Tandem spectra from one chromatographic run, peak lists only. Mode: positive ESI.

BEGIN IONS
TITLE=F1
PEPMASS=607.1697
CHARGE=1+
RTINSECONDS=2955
95.0854 31
149.0443 191
163.0599 999
167.0549 34
181.0704 299
184.0722 51
221.0838 76
225.0420 207
237.0784 581
239.0942 32
241.0367 49
281.0503 206
297.0448 38
299.0606 280
311.0971 219
341.0165 30
355.0687 27
359.0278 68
385.1154 28
END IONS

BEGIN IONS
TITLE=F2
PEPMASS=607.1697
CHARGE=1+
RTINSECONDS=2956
133.0003 95
162.9908 856
184.0925 42
206.9771 50
222.9359 29
237.0340 999
281.0708 46
311.0649 867
355.1208 40
385.0852 994
429.0685 46
503.1689 44
589.5308 25
END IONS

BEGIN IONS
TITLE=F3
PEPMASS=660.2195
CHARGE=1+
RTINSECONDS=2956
163.0597 89
165.0564 56
184.0726 20
237.0782 906
238.0787 511
239.0747 999
240.0763 217
241.0707 130
301.0585 20
312.0974 26
313.0939 87
314.0948 29
315.0916 23
END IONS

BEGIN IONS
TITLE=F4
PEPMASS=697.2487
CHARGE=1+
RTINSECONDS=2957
184.1032 50
431.7121 25
440.3784 23
512.4765 21
535.1630 20
551.6771 36
571.5153 102
572.5814 554
573.6151 999
574.5002 34
599.6801 40
638.3999 48
651.3665 29
678.3831 26
679.6636 67
680.4308 33
END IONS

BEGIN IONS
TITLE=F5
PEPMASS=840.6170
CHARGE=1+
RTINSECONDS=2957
627.6464 26
653.6761 22
654.9188 37
655.5952 359
699.5820 114
755.5380 33
781.6237 27
782.6090 999
805.0826 39
822.5977 33
END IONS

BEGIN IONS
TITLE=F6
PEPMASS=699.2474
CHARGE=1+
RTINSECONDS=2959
184.0459 172
283.0466 103
338.0765 254
355.0772 107
357.1028 111
362.2669 141
385.0164 97
388.3467 272
389.3539 283
434.1889 189
487.3771 120
503.1249 130
504.1818 999
511.6143 114
516.5182 119
558.3740 115
564.3134 198
573.5616 123
578.2303 300
593.1370 173
594.2902 496
596.0543 101
601.4571 140
625.0358 178
628.6313 121
680.1536 121
681.5632 336
682.6100 203
END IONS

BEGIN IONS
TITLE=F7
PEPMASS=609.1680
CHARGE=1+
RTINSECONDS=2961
149.0442 269
151.0413 45
163.0600 999
164.0591 160
165.0563 232
167.0552 59
181.0704 305
182.0719 41
183.0667 40
184.0724 259
221.0831 80
225.0420 212
226.0427 46
227.0383 88
237.0783 497
238.0791 140
239.0751 214
241.0364 56
281.0511 132
282.0507 62
283.0475 125
299.0612 165
300.0607 76
301.0573 174
311.0959 108
312.0972 54
313.0938 108
361.0244 30
END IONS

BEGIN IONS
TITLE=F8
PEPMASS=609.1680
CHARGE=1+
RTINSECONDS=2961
133.0459 143
135.0800 49
163.0054 999
164.0880 250
165.0253 260
181.1022 27
183.9947 170
207.0284 48
209.0973 42
223.0487 26
237.0364 848
238.0909 379
239.0250 530
281.0031 44
283.0832 56
311.0413 467
312.0714 331
313.0794 656
357.1084 45
385.0785 417
386.0652 318
387.0959 775
431.1367 52
563.7518 21
564.6284 22
590.6429 56
591.5660 74
END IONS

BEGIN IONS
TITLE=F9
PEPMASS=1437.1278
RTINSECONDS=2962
704.5979 28
705.6298 645
719.7275 64
732.5869 999
733.5640 75
734.6626 27
746.5952 89
888.6189 23
915.6869 969
916.8208 44
917.7506 43
END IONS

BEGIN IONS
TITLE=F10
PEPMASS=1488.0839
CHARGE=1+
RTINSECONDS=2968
571.5178 43
572.4962 62
573.4592 23
695.4976 40
696.5383 48
697.6102 24
705.6666 112
706.5773 731
707.2043 23
720.6040 93
732.6277 45
746.6427 21
747.5897 22
754.5659 161
755.5857 266
756.6041 195
782.5953 999
783.5947 162
796.6113 130
889.6656 46
965.7072 163
966.6954 138
1429.0817 53
END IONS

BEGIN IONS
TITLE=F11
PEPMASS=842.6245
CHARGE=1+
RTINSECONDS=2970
184.0147 41
657.7070 263
670.5939 24
701.6957 26
734.6084 21
747.0798 20
748.3717 24
755.4688 25
783.4233 225
784.5916 999
785.3857 32
824.6240 93
825.4858 34
END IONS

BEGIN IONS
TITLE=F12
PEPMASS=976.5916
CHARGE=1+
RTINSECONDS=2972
267.1366 113
279.3289 127
349.1347 121
417.1268 111
479.3008 148
531.5465 104
558.6554 158
623.4472 143
624.1639 105
636.3918 90
712.9207 137
732.6687 196
750.7415 123
754.8722 360
776.6478 292
788.4083 96
790.8435 158
841.7250 104
861.1782 215
884.7362 113
913.9052 197
916.5880 96
917.7843 180
932.8048 386
940.6329 333
941.9116 124
945.7285 151
958.8452 999
END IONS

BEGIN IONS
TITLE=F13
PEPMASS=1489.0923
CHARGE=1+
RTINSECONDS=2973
706.0765 25
706.7224 162
707.6152 297
708.6116 128
720.6812 24
721.6404 38
732.6320 901
733.6647 29
746.6967 115
755.7817 20
756.7168 39
758.5828 999
772.6938 146
782.6362 158
783.6350 339
784.7001 225
796.7698 20
797.6724 38
798.6978 30
915.7441 43
941.7294 61
966.7129 42
967.7731 46
1431.1365 104
END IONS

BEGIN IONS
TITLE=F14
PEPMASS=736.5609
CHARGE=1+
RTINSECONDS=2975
124.9993 32
184.0725 999
185.0762 347
186.0769 367
187.0804 71
END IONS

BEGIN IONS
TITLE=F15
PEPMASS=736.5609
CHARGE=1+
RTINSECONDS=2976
183.9638 999
184.9857 413
185.9987 448
186.9776 109
187.8992 22
595.5851 26
677.4719 21
718.5846 22
END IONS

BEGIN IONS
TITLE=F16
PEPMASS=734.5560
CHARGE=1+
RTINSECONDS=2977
184.0803 999
185.0535 296
186.0821 115
END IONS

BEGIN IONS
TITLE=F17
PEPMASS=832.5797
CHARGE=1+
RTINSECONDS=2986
184.0196 999
280.9985 21
355.0758 112
479.4125 21
562.4208 21
564.8936 23
647.6163 82
653.2378 26
667.1058 44
771.6345 49
772.6460 96
773.5735 45
813.7130 34
814.6058 126
END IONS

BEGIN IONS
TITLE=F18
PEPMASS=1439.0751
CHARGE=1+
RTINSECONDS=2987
705.6663 53
706.6467 810
707.6232 779
720.6230 82
721.6553 103
732.6567 845
733.6349 999
734.6956 57
746.6938 133
747.6630 95
889.7727 51
890.7479 46
915.6832 80
916.7915 147
917.7510 49
1380.1311 86
END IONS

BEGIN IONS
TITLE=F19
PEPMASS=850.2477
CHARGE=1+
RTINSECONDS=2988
104.1066 82
118.9841 53
124.9991 64
184.0724 999
185.0765 67
186.9311 47
201.1380 44
222.0114 74
242.9349 66
300.0117 80
302.0078 469
335.9087 57
424.6794 50
476.3132 168
628.3789 47
653.8374 43
730.4178 62
END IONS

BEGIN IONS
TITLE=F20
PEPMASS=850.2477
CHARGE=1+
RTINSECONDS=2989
184.0474 105
222.0166 131
281.1268 136
301.9998 184
341.0624 94
355.0895 596
371.1253 220
429.1530 240
445.1545 232
476.3923 335
477.3094 123
478.3492 243
479.3449 74
503.1923 180
519.2398 143
524.4564 142
534.4046 176
536.3730 86
563.2559 104
577.2473 105
593.2528 85
594.3706 128
651.6912 151
790.6698 324
801.1136 150
815.1334 999
831.7432 189
832.6862 258
END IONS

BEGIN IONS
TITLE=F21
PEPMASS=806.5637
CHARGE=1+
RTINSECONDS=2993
184.0470 733
621.5961 29
622.5571 137
623.5840 63
745.6541 110
746.5507 999
747.5192 418
END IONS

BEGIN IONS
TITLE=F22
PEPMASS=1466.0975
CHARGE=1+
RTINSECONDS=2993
732.6631 608
733.6494 999
734.6416 604
746.6493 91
747.6510 159
748.6901 100
915.7965 34
916.7018 59
917.7760 35
1407.1661 69
END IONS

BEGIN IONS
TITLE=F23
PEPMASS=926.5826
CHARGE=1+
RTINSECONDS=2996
322.1821 98
362.2902 119
479.0542 242
504.2674 186
518.2111 144
550.5306 106
559.1229 145
584.4999 180
588.4442 128
591.4370 93
655.7795 105
670.2983 102
732.6637 157
754.5631 181
806.9105 116
810.8859 99
828.5505 130
838.8658 131
839.5048 158
842.8595 193
866.8196 83
867.8055 463
868.8080 247
881.2715 148
882.8754 177
888.3019 102
891.0427 187
908.7803 999
END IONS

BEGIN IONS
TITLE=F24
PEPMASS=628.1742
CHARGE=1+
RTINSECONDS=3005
237.0781 999
238.0786 287
239.0748 434
311.0961 40
313.0946 25
357.0660 36
END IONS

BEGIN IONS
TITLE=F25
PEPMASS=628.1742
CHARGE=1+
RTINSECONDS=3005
237.0673 999
238.0461 370
239.0319 523
311.1183 133
312.0955 65
313.0861 146
341.2867 48
357.1698 20
579.2016 45
611.0800 69
END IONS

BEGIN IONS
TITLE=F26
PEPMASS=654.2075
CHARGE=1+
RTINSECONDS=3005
181.1333 110
184.0070 407
237.0073 886
280.9520 256
296.7461 185
311.1306 457
321.2452 122
352.1124 158
355.0803 430
379.2301 131
390.1849 118
450.0580 129
516.8631 111
519.3446 119
521.4303 155
535.2354 150
548.8576 121
553.4630 149
554.4619 109
564.2319 177
565.4115 114
577.2450 536
591.5560 195
608.4973 885
609.2633 819
635.6672 999
636.4949 678
637.6106 123
END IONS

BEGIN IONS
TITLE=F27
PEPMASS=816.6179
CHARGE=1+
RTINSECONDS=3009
184.0575 54
429.1059 36
629.7024 27
630.5815 20
631.6190 229
675.5649 694
676.3341 26
681.2443 32
756.6572 20
757.5840 36
758.6307 999
798.5896 81
END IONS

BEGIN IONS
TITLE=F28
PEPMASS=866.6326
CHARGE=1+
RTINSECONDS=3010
184.0934 215
384.1855 118
429.3257 79
528.4203 97
551.0345 144
562.3285 151
582.0688 78
595.4993 82
666.5901 112
680.8428 143
681.6290 947
683.8424 93
716.1460 89
725.6816 252
754.5100 97
772.7526 85
781.6293 754
782.4000 85
784.5870 400
785.7825 132
789.4774 113
795.7521 97
803.6565 139
806.7311 531
807.6294 514
808.6199 999
819.4299 118
848.7751 610
END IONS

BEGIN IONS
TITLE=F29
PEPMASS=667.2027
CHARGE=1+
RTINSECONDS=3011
184.0722 999
185.0766 132
305.0738 51
311.2932 290
441.7998 59
488.4237 64
510.1898 79
517.8634 59
542.4837 173
543.4916 127
622.3090 325
END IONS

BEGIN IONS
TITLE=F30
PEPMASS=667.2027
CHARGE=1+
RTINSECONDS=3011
183.9667 338
311.3608 128
355.0591 65
356.0894 59
409.2911 30
445.2247 41
520.2391 33
542.5671 301
543.5147 125
548.5044 34
561.4153 38
562.2507 68
563.1547 160
563.9705 36
577.1654 50
586.6984 29
589.5765 34
590.2863 29
603.5497 102
604.7111 128
607.5612 40
609.5408 38
621.4517 178
622.3407 999
623.4269 48
631.6284 79
648.6085 229
649.5938 343
END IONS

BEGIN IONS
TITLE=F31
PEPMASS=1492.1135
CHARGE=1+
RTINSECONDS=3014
732.6334 606
733.6626 999
734.6462 554
735.3944 22
746.7849 86
747.6958 134
748.6946 79
758.6559 558
759.6614 999
760.6585 622
772.6423 94
773.6637 127
774.7064 96
915.7544 25
916.7468 66
917.7601 33
942.6975 74
943.8221 43
1432.2828 26
1433.2439 99
END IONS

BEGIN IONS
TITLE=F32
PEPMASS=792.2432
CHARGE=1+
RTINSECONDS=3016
100.1086 68
113.8431 48
120.0481 58
149.0447 131
158.8884 60
166.8551 57
170.0141 52
171.9014 55
184.0722 999
192.2224 56
208.8505 57
222.0930 60
237.0780 269
238.0784 83
239.0735 108
285.0085 112
299.0610 130
321.8083 72
341.0247 60
343.0542 61
355.0692 210
356.0692 115
357.0667 198
359.0282 131
361.0223 129
406.2653 65
412.3048 68
END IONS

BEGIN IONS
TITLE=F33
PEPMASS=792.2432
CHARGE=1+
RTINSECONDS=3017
184.0093 45
281.0288 144
282.0621 88
283.0715 112
355.1017 117
356.1295 51
357.1581 90
371.2119 111
372.1270 90
373.0847 122
429.1589 182
430.1017 131
431.1265 244
445.1218 54
446.1228 63
447.1739 143
503.1666 236
504.1978 221
505.1084 650
519.2074 44
520.1615 82
521.1801 106
649.5680 43
650.7095 335
651.5704 227
742.1183 84
743.1943 999
757.1902 406
END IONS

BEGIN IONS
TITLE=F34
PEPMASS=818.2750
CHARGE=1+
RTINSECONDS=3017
267.0894 50
281.0227 501
297.0896 22
341.0079 137
355.1226 261
371.0681 242
415.0890 22
429.0983 557
445.1309 309
503.1225 999
504.1392 25
519.0942 182
676.6968 68
677.6289 25
725.1239 41
741.1189 544
755.2002 332
800.5129 21
END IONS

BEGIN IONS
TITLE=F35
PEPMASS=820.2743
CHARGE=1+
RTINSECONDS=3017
184.1308 207
281.0846 343
282.0937 139
283.1257 182
341.0029 171
343.0411 108
355.2115 212
357.0909 132
371.1953 141
372.1140 117
373.1513 216
429.1318 474
430.0687 223
431.1998 444
445.2032 255
446.1876 181
447.1667 262
503.2223 330
504.1678 414
505.1892 999
518.6047 90
520.5356 100
521.3397 120
742.5739 142
743.2494 683
757.1757 506
761.6082 290
802.7620 106
END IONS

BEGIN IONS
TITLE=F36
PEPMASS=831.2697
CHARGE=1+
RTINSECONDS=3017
146.9810 732
184.0723 321
339.2880 57
489.2332 41
625.5144 160
626.5204 69
647.4971 999
648.5019 455
771.4890 122
772.4888 59
END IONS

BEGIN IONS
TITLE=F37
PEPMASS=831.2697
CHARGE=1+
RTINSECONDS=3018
647.5295 161
648.5546 91
770.7635 41
771.5414 999
772.5447 493
END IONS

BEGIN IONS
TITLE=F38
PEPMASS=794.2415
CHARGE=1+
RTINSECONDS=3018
103.9697 37
122.0279 33
124.9996 47
149.0436 65
159.9442 34
173.9053 32
184.0723 999
185.0761 96
212.8680 39
237.0778 102
238.0810 57
239.0754 81
258.2587 34
287.0052 68
292.2163 42
299.0593 60
301.0562 84
343.0155 45
357.0675 62
391.3269 37
391.6664 38
406.9661 33
513.8336 46
534.8375 40
570.5823 42
660.0273 38
END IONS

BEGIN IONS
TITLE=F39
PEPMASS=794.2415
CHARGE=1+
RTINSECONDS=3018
184.0216 63
281.0737 93
282.0055 80
283.0112 136
356.0970 64
357.1075 119
359.1052 55
373.0729 124
429.0898 75
430.0684 81
431.1061 236
432.0994 130
433.0799 130
447.1414 132
448.2404 81
449.0898 81
503.1451 70
504.1587 83
505.1411 406
506.1203 258
507.1055 423
521.1830 72
523.1611 74
652.5813 101
653.5870 64
743.9904 92
745.1427 999
759.2063 453
END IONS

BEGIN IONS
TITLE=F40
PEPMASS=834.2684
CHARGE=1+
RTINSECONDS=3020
184.0246 999
185.0682 89
341.1604 22
355.1013 41
357.1988 42
429.1712 82
446.3864 44
492.8643 21
502.1145 28
552.3595 22
564.9896 64
567.1725 26
578.3707 21
627.5447 85
639.1520 22
648.7035 36
649.6074 127
667.3866 34
669.2621 21
732.8793 51
757.3544 24
773.5205 98
774.4795 180
775.4789 69
788.5243 26
799.4126 20
815.6727 59
816.5696 92
END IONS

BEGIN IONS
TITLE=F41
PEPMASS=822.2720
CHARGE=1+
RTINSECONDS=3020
184.0519 242
281.0582 223
282.0543 158
283.0933 332
284.0546 118
343.1008 138
357.0762 140
358.1223 128
371.1721 145
372.2850 125
373.1611 151
374.1339 111
429.2167 147
430.1467 119
431.1423 371
432.1733 334
433.1418 192
446.1699 122
447.1457 185
504.1405 184
505.0852 732
506.0537 429
507.1491 864
745.0809 999
759.2865 660
762.5286 559
763.6156 138
804.6609 157
END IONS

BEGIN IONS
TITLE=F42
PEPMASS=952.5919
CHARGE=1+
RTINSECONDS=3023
282.1742 199
325.1470 369
441.4456 208
514.3870 238
551.5781 257
591.3053 190
650.3491 168
671.2443 185
696.5145 211
698.8276 214
746.5485 257
767.5499 202
790.6372 354
794.5771 168
804.6272 657
806.4974 324
808.8579 208
828.8005 193
830.6886 198
849.4998 182
856.4573 233
879.0674 150
892.7482 188
893.9026 999
920.2861 163
934.6141 826
935.4739 223
936.4314 358
END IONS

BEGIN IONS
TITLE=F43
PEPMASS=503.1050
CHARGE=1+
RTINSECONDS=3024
147.0651 54
149.0441 999
167.0545 254
221.0833 206
239.0938 98
264.2670 39
281.0498 706
283.0286 21
299.0603 919
326.9637 106
341.0163 148
344.9745 424
359.0269 219
399.0059 26
415.0345 374
END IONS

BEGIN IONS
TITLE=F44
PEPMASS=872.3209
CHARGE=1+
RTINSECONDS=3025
184.0862 244
297.1002 133
429.2861 92
478.4844 371
481.4995 111
488.4052 127
490.9884 143
501.2893 90
502.3216 245
503.2852 265
548.6004 100
575.5496 370
576.4825 212
577.6027 86
615.4234 515
660.6011 119
687.0782 90
687.7424 335
794.3354 88
798.5756 97
811.5930 999
812.6414 874
813.5221 314
828.8651 93
853.5924 449
854.5975 588
855.5951 173
863.1733 122
END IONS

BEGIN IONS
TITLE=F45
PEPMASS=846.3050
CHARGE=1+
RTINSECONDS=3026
184.0534 63
476.3935 40
477.3501 52
549.0908 53
562.3033 27
564.4014 52
565.1390 35
567.4161 27
589.4590 26
590.2712 55
594.5173 26
637.2208 128
661.6166 55
663.5229 87
678.5225 70
681.1179 38
705.5233 45
720.5992 29
741.2343 33
758.4998 36
770.8315 31
774.7961 75
786.5398 145
787.5430 999
788.5703 26
810.6558 52
811.4634 41
828.5148 398
END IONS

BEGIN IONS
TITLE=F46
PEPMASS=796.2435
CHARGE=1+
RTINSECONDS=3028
184.0726 45
283.0449 77
284.1281 34
357.1982 47
358.1354 35
359.1144 52
373.1434 51
374.1518 39
375.1788 32
431.1851 65
432.1105 60
433.1517 119
434.1326 32
447.1706 31
449.2183 42
505.1126 71
506.1902 79
507.1829 222
508.1699 111
509.2227 125
523.2252 62
524.2473 34
613.4501 37
736.5729 37
737.5616 999
746.5558 140
747.2507 441
761.2400 210
END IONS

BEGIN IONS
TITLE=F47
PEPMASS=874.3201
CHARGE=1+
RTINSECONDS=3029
300.0404 811
409.2399 88
476.4074 229
478.3907 999
479.5248 147
499.2204 75
502.4430 855
558.3318 717
559.9312 89
575.5291 193
579.1782 88
591.6111 56
619.0721 60
659.8443 116
689.2555 299
743.0309 98
745.7616 83
746.6042 79
750.8074 56
753.3306 62
779.0717 65
783.2622 59
813.7236 204
814.5790 437
816.9590 120
829.9403 66
855.8641 191
856.7526 175
END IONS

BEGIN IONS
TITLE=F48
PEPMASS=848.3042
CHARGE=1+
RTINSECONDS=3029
184.1423 413
192.0149 171
300.0609 665
429.3304 163
476.5236 250
478.4922 555
479.4720 180
532.3970 142
549.5515 187
564.3184 173
566.3883 280
631.6272 466
639.1859 533
641.2748 253
656.8466 176
662.9253 199
697.3596 168
725.5929 169
729.6063 218
771.8386 146
780.7031 385
788.6517 489
789.7172 999
790.6790 353
803.9242 182
805.6951 180
816.8069 232
830.5978 753
END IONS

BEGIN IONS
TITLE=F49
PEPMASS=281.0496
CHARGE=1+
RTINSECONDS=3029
83.0478 52
123.1242 94
124.0835 27
125.1016 28
128.9551 53
153.1933 46
166.9816 37
169.1516 58
179.1791 60
181.1143 41
183.1194 48
201.1520 28
203.1180 44
205.0776 28
217.2153 76
220.0845 36
221.1256 604
235.2092 86
238.1761 48
239.1847 59
245.1227 268
249.0580 87
253.1876 151
254.1415 42
263.1967 999
264.1101 142
265.1037 144
267.1152 104
END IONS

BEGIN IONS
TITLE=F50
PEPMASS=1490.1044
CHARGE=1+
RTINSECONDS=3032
732.6276 844
733.6283 850
734.5735 22
746.6779 121
747.7323 112
758.6185 952
759.6488 999
760.6045 33
772.6646 151
773.7570 135
915.7495 59
916.7395 56
941.7460 55
942.7380 54
1432.2512 103
END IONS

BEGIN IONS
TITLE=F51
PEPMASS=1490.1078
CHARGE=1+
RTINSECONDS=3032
732.5522 919
733.2622 41
746.6178 137
758.6042 999
759.3511 36
772.6370 148
915.7849 55
941.7125 57
1431.1511 58
END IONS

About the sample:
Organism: Mus musculus
Mass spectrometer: LTQ Orbitrap Velos Pro
Study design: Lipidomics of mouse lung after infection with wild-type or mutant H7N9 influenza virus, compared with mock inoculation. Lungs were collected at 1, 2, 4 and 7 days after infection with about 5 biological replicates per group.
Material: lung
Method: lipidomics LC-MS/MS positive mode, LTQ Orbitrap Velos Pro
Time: 2 days
Project: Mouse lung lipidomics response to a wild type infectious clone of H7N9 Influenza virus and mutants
